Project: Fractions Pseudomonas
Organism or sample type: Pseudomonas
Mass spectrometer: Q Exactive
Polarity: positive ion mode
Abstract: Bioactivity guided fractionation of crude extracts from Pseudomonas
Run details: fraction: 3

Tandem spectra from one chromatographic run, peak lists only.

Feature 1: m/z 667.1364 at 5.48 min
M/Z | height
---: | ---:
120.044 | 118
137.006 | 183
161.071 | 136
178.032 | 528
190.032 | 742
191.040 | 185
192.048 | 84
205.043 | 318
206.027 | 175
207.059 | 81
208.043 | 647
217.042 | 189
219.059 | 99
220.042 | 73
222.058 | 999
235.054 | 122
260.019 | 92
305.041 | 112
367.056 | 113
410.062 | 41
456.104 | 256
601.101 | 122

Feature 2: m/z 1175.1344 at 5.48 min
M/Z | height
---: | ---:
91.915 | 45
137.005 | 216
198.037 | 53
208.043 | 665
234.004 | 114
235.012 | 86
293.367 | 47
381.035 | 917
382.044 | 999
443.681 | 54
578.277 | 60
657.771 | 62
818.693 | 53

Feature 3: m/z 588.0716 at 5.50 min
M/Z | height
---: | ---:
115.975 | 43
137.006 | 264
191.040 | 89
202.032 | 70
208.043 | 591
230.027 | 96
234.004 | 253
235.012 | 258
261.999 | 79
381.036 | 665
382.044 | 999

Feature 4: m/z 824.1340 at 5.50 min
M/Z | height
---: | ---:
137.005 | 84
190.032 | 992
205.042 | 49
206.027 | 70
208.043 | 248
367.057 | 42
393.061 | 41
394.068 | 999
601.107 | 42

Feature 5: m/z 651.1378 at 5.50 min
M/Z | height
---: | ---:
137.006 | 285
161.071 | 87
173.071 | 117
178.032 | 364
190.032 | 611
191.040 | 577
205.043 | 606
206.027 | 663
207.059 | 135
208.043 | 999
217.043 | 356
222.058 | 90
243.059 | 154
259.012 | 99
259.053 | 107
271.053 | 157
329.041 | 94
394.068 | 176
395.079 | 145
396.084 | 210
414.094 | 346
601.103 | 528

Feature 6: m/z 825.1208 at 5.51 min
M/Z | height
---: | ---:
137.006 | 257
190.032 | 187
191.035 | 53
206.027 | 236
208.043 | 999
367.057 | 120
394.068 | 114
395.067 | 114
413.063 | 246

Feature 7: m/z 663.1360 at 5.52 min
M/Z | height
---: | ---:
178.032 | 79
190.032 | 222
205.043 | 147
206.027 | 45
208.043 | 97
220.043 | 999
222.058 | 124
394.068 | 84

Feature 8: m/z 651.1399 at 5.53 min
M/Z | height
---: | ---:
137.005 | 312
154.032 | 90
161.071 | 103
173.071 | 121
178.032 | 390
179.040 | 84
190.032 | 624
191.040 | 602
205.043 | 455
206.027 | 574
207.059 | 130
208.043 | 999
217.043 | 344
243.058 | 179
259.012 | 110
259.053 | 96
271.053 | 127
394.068 | 132
395.081 | 115
396.084 | 201
414.094 | 313
601.103 | 416

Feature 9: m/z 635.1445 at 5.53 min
M/Z | height
---: | ---:
120.044 | 58
137.005 | 319
173.071 | 108
178.032 | 144
190.032 | 999
191.039 | 119
192.028 | 64
205.043 | 146
206.050 | 51
208.043 | 662
217.043 | 65
243.059 | 60
313.046 | 78
350.096 | 114
379.057 | 593
394.068 | 60
396.084 | 361
397.067 | 42
603.117 | 350

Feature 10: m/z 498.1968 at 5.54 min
M/Z | height
---: | ---:
181.101 | 49
195.117 | 114
199.112 | 91
208.043 | 125
213.127 | 69
223.112 | 99
241.122 | 163
273.148 | 999

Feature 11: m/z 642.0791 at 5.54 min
M/Z | height
---: | ---:
208.043 | 89
228.009 | 964
230.025 | 312
435.045 | 44
642.080 | 999

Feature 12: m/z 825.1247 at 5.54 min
M/Z | height
---: | ---:
137.006 | 260
190.032 | 126
206.027 | 259
208.043 | 999
367.058 | 92
394.068 | 72
395.054 | 98
413.062 | 281

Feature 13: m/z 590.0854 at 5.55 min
M/Z | height
---: | ---:
84.003 | 95
111.998 | 54
116.983 | 58
120.044 | 90
137.006 | 493
146.060 | 56
153.024 | 46
178.032 | 181
190.032 | 210
202.032 | 41
206.027 | 41
208.043 | 999
230.027 | 146
231.035 | 496
232.043 | 708
236.020 | 241
264.015 | 57
351.080 | 78
382.042 | 51
383.052 | 502
384.060 | 129
590.088 | 116

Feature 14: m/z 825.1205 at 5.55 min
M/Z | height
---: | ---:
137.005 | 293
190.032 | 115
206.027 | 238
208.043 | 999
367.058 | 103
394.068 | 71
395.054 | 96
413.062 | 324

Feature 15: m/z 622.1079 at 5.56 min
M/Z | height
---: | ---:
120.044 | 66
137.006 | 157
178.032 | 85
190.032 | 106
208.043 | 999
210.037 | 41
369.054 | 47
415.078 | 286
622.100 | 63

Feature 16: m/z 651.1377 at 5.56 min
M/Z | height
---: | ---:
137.005 | 263
161.071 | 78
173.071 | 124
178.032 | 348
179.040 | 64
190.032 | 637
191.040 | 428
205.043 | 434
206.027 | 530
207.058 | 121
208.043 | 999
217.043 | 283
231.058 | 81
243.059 | 138
259.053 | 80
271.053 | 70
367.058 | 75
394.068 | 131
395.072 | 80
396.084 | 208
414.094 | 273
601.102 | 350

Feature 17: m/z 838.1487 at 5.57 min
M/Z | height
---: | ---:
137.006 | 124
190.032 | 570
191.040 | 316
205.042 | 44
208.043 | 251
241.043 | 71
273.016 | 44
274.023 | 370
367.057 | 86
376.033 | 78
377.040 | 92
392.052 | 123
393.060 | 999
394.068 | 721
395.051 | 113
404.051 | 49
599.087 | 216

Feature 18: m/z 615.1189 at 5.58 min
M/Z | height
---: | ---:
120.044 | 44
140.983 | 46
190.032 | 999
205.043 | 115
220.043 | 348
243.057 | 48
260.020 | 81
360.080 | 117
379.057 | 633
394.068 | 270
583.092 | 85
615.119 | 121

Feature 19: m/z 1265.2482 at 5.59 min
M/Z | height
---: | ---:
137.006 | 56
173.071 | 236
178.032 | 182
190.032 | 999
191.040 | 692
205.043 | 742
208.042 | 88
217.043 | 573
218.050 | 71
233.188 | 57
243.058 | 246
259.012 | 196
379.055 | 439
394.069 | 385
395.080 | 64
396.083 | 121
495.844 | 58
601.103 | 815
658.688 | 59
723.313 | 61
964.775 | 57
1248.866 | 79

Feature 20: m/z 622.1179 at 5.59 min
M/Z | height
---: | ---:
120.044 | 82
121.028 | 41
137.006 | 215
178.032 | 126
190.032 | 591
191.036 | 104
208.043 | 999
209.046 | 102
263.031 | 49
295.058 | 43
379.057 | 133
380.060 | 109
397.086 | 54
415.078 | 180
604.121 | 123
622.113 | 44

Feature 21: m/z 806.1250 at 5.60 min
M/Z | height
---: | ---:
137.005 | 75
190.032 | 999
191.039 | 270
205.043 | 167
208.043 | 128
234.004 | 155
261.998 | 46
274.023 | 182
367.057 | 62
379.058 | 70
380.061 | 43
381.036 | 246
392.050 | 85
393.060 | 572
394.068 | 689
395.073 | 183
599.088 | 57

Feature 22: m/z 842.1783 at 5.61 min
M/Z | height
---: | ---:
120.044 | 154
137.006 | 177
173.071 | 100
178.032 | 391
190.032 | 999
205.043 | 86
208.043 | 975
220.043 | 58
243.060 | 50
313.046 | 71
350.095 | 148
362.095 | 53
379.057 | 659
394.069 | 136
396.084 | 368
603.120 | 385

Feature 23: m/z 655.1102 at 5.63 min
M/Z | height
---: | ---:
190.032 | 69
208.043 | 40
265.040 | 999
298.020 | 268
416.049 | 81
417.057 | 626
418.066 | 230
623.086 | 178
655.111 | 458

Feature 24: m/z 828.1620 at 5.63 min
M/Z | height
---: | ---:
120.044 | 94
137.005 | 192
173.071 | 64
178.032 | 159
190.032 | 543
205.043 | 63
206.028 | 52
206.050 | 55
208.043 | 999
209.046 | 83
350.095 | 64
379.057 | 468
396.084 | 275
415.085 | 112
416.079 | 75
603.120 | 203

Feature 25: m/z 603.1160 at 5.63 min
M/Z | height
---: | ---:
120.044 | 157
137.006 | 176
173.071 | 70
178.032 | 584
190.032 | 999
191.039 | 109
192.028 | 60
205.043 | 137
208.043 | 440
243.058 | 112
246.058 | 124
261.069 | 59
307.057 | 81
309.069 | 90
350.096 | 76
379.057 | 405
396.083 | 160
397.068 | 206
426.094 | 61
450.094 | 104
484.081 | 60
603.118 | 492

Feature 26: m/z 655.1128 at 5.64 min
M/Z | height
---: | ---:
178.032 | 92
190.032 | 222
191.036 | 69
208.043 | 105
265.041 | 999
298.020 | 274
416.050 | 93
417.057 | 647
418.065 | 208
485.089 | 50
623.086 | 187
655.111 | 464

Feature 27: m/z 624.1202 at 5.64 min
M/Z | height
---: | ---:
120.044 | 133
137.006 | 125
161.071 | 63
178.032 | 127
190.032 | 201
191.035 | 90
192.026 | 64
207.059 | 148
208.043 | 999
209.045 | 321
210.037 | 346
211.041 | 49
415.078 | 62
417.076 | 134
624.113 | 246

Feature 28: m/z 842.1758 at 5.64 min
M/Z | height
---: | ---:
120.044 | 46
137.005 | 200
173.072 | 78
178.032 | 180
190.032 | 999
191.036 | 103
192.028 | 51
205.043 | 127
208.043 | 742
260.020 | 40
313.045 | 87
350.095 | 112
379.056 | 568
380.060 | 102
381.054 | 178
394.068 | 112
396.085 | 394
398.083 | 98
603.119 | 262
605.117 | 185

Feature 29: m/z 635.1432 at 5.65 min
M/Z | height
---: | ---:
120.044 | 42
137.006 | 393
173.071 | 141
178.032 | 121
190.032 | 999
191.040 | 58
205.043 | 106
206.051 | 48
208.043 | 741
243.058 | 54
260.020 | 43
313.046 | 76
350.096 | 117
362.096 | 41
379.057 | 625
396.084 | 353
603.118 | 341

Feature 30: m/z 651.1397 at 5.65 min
M/Z | height
---: | ---:
120.044 | 91
137.005 | 264
154.032 | 99
161.071 | 127
173.071 | 142
178.032 | 438
179.040 | 90
190.032 | 719
191.040 | 506
205.043 | 406
206.027 | 664
207.058 | 162
208.043 | 999
217.043 | 254
222.058 | 109
243.059 | 132
271.054 | 111
394.068 | 177
396.083 | 118
414.094 | 537
601.103 | 467
619.112 | 95

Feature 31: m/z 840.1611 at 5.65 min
M/Z | height
---: | ---:
137.005 | 131
173.071 | 49
178.032 | 74
190.032 | 999
191.035 | 109
192.027 | 107
205.043 | 49
206.027 | 76
208.043 | 351
350.097 | 51
367.057 | 49
379.057 | 256
394.068 | 490
395.071 | 181
396.068 | 302
603.118 | 138

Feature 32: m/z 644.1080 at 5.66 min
M/Z | height
---: | ---:
190.032 | 999
208.043 | 91
209.046 | 57
222.022 | 100
256.054 | 103
392.053 | 100
594.071 | 58
612.084 | 119

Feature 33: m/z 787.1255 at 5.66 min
M/Z | height
---: | ---:
184.073 | 51
190.032 | 999
205.043 | 41
273.015 | 42
367.057 | 46
379.059 | 41
392.052 | 231
394.068 | 448

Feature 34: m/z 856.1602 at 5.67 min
M/Z | height
---: | ---:
137.005 | 147
178.032 | 167
190.032 | 421
191.039 | 71
205.043 | 999
206.027 | 362
208.043 | 696
217.043 | 227
274.023 | 52
305.007 | 43
365.041 | 45
377.043 | 55
393.061 | 200
394.066 | 166
410.060 | 171
454.794 | 40
564.986 | 42

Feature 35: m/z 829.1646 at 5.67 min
M/Z | height
---: | ---:
120.044 | 55
137.005 | 190
178.032 | 130
190.032 | 351
191.036 | 94
206.027 | 54
208.043 | 999
209.046 | 203
210.038 | 43
379.059 | 79
380.061 | 110
415.080 | 227
416.081 | 43
417.075 | 47
604.122 | 93

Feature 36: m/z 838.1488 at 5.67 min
M/Z | height
---: | ---:
137.005 | 54
190.032 | 838
206.027 | 55
208.043 | 159
394.068 | 999

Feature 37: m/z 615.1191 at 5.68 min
M/Z | height
---: | ---:
120.044 | 53
137.005 | 64
140.983 | 58
190.032 | 680
205.043 | 130
220.043 | 570
243.059 | 48
260.020 | 115
360.081 | 56
379.057 | 999
394.068 | 143
583.093 | 154

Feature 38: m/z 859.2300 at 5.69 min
M/Z | height
---: | ---:
137.006 | 70
141.070 | 53
166.078 | 108
178.032 | 62
179.086 | 102
181.101 | 999
190.032 | 574
191.040 | 239
195.117 | 201
205.043 | 238
208.043 | 249
217.043 | 183
223.113 | 64
241.122 | 109
243.059 | 77
259.013 | 57
367.058 | 58
379.059 | 57
394.068 | 399
395.056 | 56
395.073 | 69
601.103 | 228

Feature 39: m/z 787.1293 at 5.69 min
M/Z | height
---: | ---:
184.074 | 166
190.032 | 999
392.052 | 169
394.067 | 566

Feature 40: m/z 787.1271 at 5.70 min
M/Z | height
---: | ---:
174.183 | 42
184.073 | 215
185.077 | 56
185.147 | 43
190.032 | 999
240.072 | 43
338.174 | 44
394.068 | 517
404.054 | 57
544.961 | 45
659.673 | 45

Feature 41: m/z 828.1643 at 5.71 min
M/Z | height
---: | ---:
120.044 | 121
137.006 | 134
173.071 | 71
178.032 | 300
190.032 | 436
207.059 | 263
208.043 | 999
350.096 | 88
379.057 | 367
396.085 | 178
414.094 | 116
415.076 | 143
603.117 | 130

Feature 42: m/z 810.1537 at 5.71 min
M/Z | height
---: | ---:
120.044 | 148
137.005 | 189
173.070 | 58
178.032 | 332
190.032 | 999
191.037 | 54
208.043 | 690
220.043 | 40
243.058 | 57
260.020 | 41
350.096 | 47
379.057 | 323
394.067 | 154
396.085 | 173
603.119 | 284

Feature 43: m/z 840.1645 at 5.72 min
M/Z | height
---: | ---:
120.044 | 69
137.005 | 87
178.032 | 100
190.032 | 999
208.043 | 436
217.043 | 41
245.050 | 60
246.058 | 41
279.038 | 135
394.068 | 968
601.104 | 51

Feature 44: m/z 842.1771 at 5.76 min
M/Z | height
---: | ---:
120.044 | 131
137.006 | 198
173.071 | 92
178.032 | 221
190.032 | 999
191.036 | 67
192.028 | 58
205.043 | 78
206.051 | 46
208.043 | 763
243.059 | 45
260.020 | 45
313.046 | 105
350.096 | 92
379.057 | 553
394.068 | 136
395.071 | 65
396.084 | 353
603.118 | 351

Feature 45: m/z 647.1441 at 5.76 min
M/Z | height
---: | ---:
137.006 | 40
190.032 | 999
219.059 | 268
220.043 | 215
220.066 | 105
222.059 | 205
367.056 | 358
379.058 | 145
394.067 | 79
408.083 | 592
426.094 | 190

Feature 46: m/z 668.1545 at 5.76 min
M/Z | height
---: | ---:
89.060 | 88
121.028 | 96
133.085 | 55
150.048 | 46
158.009 | 82
190.032 | 999
243.058 | 58
261.069 | 100
266.329 | 45
309.070 | 159
379.056 | 512
432.085 | 54
450.094 | 156
466.073 | 81
484.081 | 331
516.107 | 68
636.131 | 49

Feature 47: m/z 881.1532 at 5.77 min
M/Z | height
---: | ---:
176.017 | 97
190.032 | 550
205.043 | 67
220.043 | 219
222.022 | 999
365.041 | 101
393.035 | 46
408.047 | 341
410.063 | 228
613.064 | 59

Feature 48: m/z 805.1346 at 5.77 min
M/Z | height
---: | ---:
178.033 | 100
190.032 | 999
191.040 | 90
205.043 | 149
217.043 | 41
379.058 | 74
394.068 | 550

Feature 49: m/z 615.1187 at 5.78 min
M/Z | height
---: | ---:
79.071 | 53
146.911 | 46
190.032 | 999
220.043 | 101
343.408 | 52
379.057 | 229
394.067 | 243
615.118 | 53

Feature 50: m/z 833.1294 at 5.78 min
M/Z | height
---: | ---:
190.032 | 350
208.043 | 62
220.043 | 999
222.022 | 583
222.058 | 57
393.036 | 132
394.066 | 95
408.046 | 170
597.073 | 182

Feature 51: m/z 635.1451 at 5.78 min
M/Z | height
---: | ---:
137.005 | 302
173.071 | 102
178.032 | 204
190.032 | 999
191.040 | 47
205.043 | 91
206.051 | 49
208.043 | 699
220.043 | 47
243.058 | 45
277.046 | 43
350.096 | 138
362.096 | 41
379.057 | 619
396.083 | 369
585.108 | 61
603.119 | 459

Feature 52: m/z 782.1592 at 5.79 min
M/Z | height
---: | ---:
120.045 | 135
155.052 | 63
155.161 | 54
178.032 | 255
190.032 | 673
208.043 | 326
292.150 | 57
309.002 | 54
372.175 | 62
401.866 | 58
420.410 | 68
456.083 | 62
469.043 | 72
505.580 | 66
575.124 | 999
710.364 | 65

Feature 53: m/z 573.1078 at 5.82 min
M/Z | height
---: | ---:
178.032 | 999
190.032 | 483
205.044 | 97
206.051 | 76
260.019 | 42
379.057 | 558
396.083 | 113

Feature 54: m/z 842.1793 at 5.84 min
M/Z | height
---: | ---:
120.044 | 173
137.005 | 177
173.071 | 86
178.032 | 338
190.032 | 999
205.043 | 77
206.051 | 43
208.043 | 888
216.048 | 42
220.043 | 67
243.058 | 42
260.019 | 47
313.044 | 45
350.096 | 111
379.057 | 599
394.067 | 45
396.084 | 312
603.119 | 311
810.161 | 40

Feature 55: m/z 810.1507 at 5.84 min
M/Z | height
---: | ---:
137.006 | 232
173.071 | 45
178.032 | 125
190.032 | 999
191.038 | 52
205.042 | 115
206.051 | 52
208.043 | 692
222.006 | 42
224.021 | 48
350.095 | 100
379.056 | 537
394.066 | 187
396.082 | 225
603.119 | 243

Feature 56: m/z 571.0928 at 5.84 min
M/Z | height
---: | ---:
128.983 | 84
178.032 | 472
190.032 | 999
191.040 | 280
274.022 | 225
336.080 | 76
348.080 | 41
367.057 | 385
377.042 | 77
393.061 | 285
394.068 | 373
571.092 | 132

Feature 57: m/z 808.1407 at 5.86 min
M/Z | height
---: | ---:
137.005 | 122
178.032 | 51
190.032 | 999
191.038 | 130
205.043 | 119
208.042 | 383
217.043 | 114
379.057 | 229
394.067 | 335
395.058 | 52
396.084 | 129
601.103 | 43

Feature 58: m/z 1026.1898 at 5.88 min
M/Z | height
---: | ---:
178.032 | 70
190.032 | 999
205.043 | 64
217.043 | 351
229.043 | 43
394.068 | 607

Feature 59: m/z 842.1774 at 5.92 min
M/Z | height
---: | ---:
137.005 | 156
173.071 | 68
178.033 | 172
190.032 | 999
205.044 | 54
208.043 | 464
222.059 | 83
240.069 | 253
350.095 | 186
366.369 | 41
379.057 | 557
396.084 | 305
493.010 | 42
603.119 | 337

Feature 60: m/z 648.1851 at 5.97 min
M/Z | height
---: | ---:
206.051 | 27
207.059 | 24
234.039 | 23
237.185 | 21
378.045 | 40
412.007 | 257
438.021 | 49
462.388 | 24
494.076 | 34
542.128 | 37
594.197 | 52
612.206 | 210
648.185 | 999

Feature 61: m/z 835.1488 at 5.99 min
M/Z | height
---: | ---:
190.032 | 999
205.043 | 70
220.043 | 560
367.058 | 95
394.068 | 925

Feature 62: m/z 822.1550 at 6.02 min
M/Z | height
---: | ---:
120.045 | 50
190.032 | 999
191.039 | 142
205.043 | 234
206.027 | 170
222.059 | 362
243.058 | 54
360.080 | 52
367.056 | 61
379.056 | 410
394.066 | 109
395.054 | 53
539.119 | 119
566.070 | 48
583.097 | 109
585.106 | 52

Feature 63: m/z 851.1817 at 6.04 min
M/Z | height
---: | ---:
190.032 | 999
205.043 | 224
220.043 | 194
222.059 | 111
379.057 | 255
392.053 | 370
394.068 | 542
583.090 | 119
598.102 | 130

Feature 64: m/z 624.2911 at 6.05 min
M/Z | height
---: | ---:
120.045 | 58
128.982 | 130
137.005 | 104
178.032 | 682
190.032 | 633
208.043 | 191
248.020 | 51
355.275 | 57
366.046 | 59
367.058 | 999
399.246 | 276
400.253 | 72
401.263 | 265
578.287 | 476

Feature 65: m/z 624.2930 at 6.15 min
M/Z | height
---: | ---:
120.044 | 206
121.028 | 53
178.032 | 158
190.032 | 999
205.043 | 53
208.043 | 71
224.038 | 442
265.263 | 373
355.274 | 619
385.285 | 158
399.246 | 542
401.263 | 655

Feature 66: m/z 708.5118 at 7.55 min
M/Z | height
---: | ---:
327.076 | 107
383.140 | 273
439.202 | 583
495.265 | 999
551.327 | 481
607.390 | 367
663.454 | 255
